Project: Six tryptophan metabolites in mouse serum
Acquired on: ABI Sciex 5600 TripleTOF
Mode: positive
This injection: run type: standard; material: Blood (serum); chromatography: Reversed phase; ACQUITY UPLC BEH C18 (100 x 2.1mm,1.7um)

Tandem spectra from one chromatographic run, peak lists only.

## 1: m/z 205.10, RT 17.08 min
123.0790,999 127.0578,203 149.0180,659

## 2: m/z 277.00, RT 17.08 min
235.9225,999

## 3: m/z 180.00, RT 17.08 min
73.0326,664 165.0874,999

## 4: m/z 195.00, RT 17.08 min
51.0259,77 65.0339,87 77.0380,280 89.0569,34 93.0334,191 95.0477,718 121.0283,680 121.0641,40
139.0399,106 149.0580,521 163.0744,482 167.0688,999 177.0867,24 177.1299,72

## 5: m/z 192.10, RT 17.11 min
105.0711,999

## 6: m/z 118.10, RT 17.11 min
55.9381,62 57.8902,38 57.9340,25 58.0656,999 59.0726,273 59.9305,228 61.9282,249 71.9304,98
72.9343,327 76.9312,222 89.9388,70

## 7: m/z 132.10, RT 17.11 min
62.9283,999 63.9256,16 72.9388,17 90.9034,134 90.9121,38 103.9609,317

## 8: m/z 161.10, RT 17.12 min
129.0715,122 133.0668,278 145.0758,999 146.0871,323

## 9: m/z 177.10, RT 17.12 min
65.0370,175 91.0537,50 94.9019,854 121.0255,116 131.0847,181 135.9250,745 149.0198,999 159.0802,67

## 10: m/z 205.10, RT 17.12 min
65.0387,726 123.0780,999 123.0871,666 149.0329,733

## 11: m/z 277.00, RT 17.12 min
261.0961,999

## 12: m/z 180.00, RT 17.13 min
51.9417,999
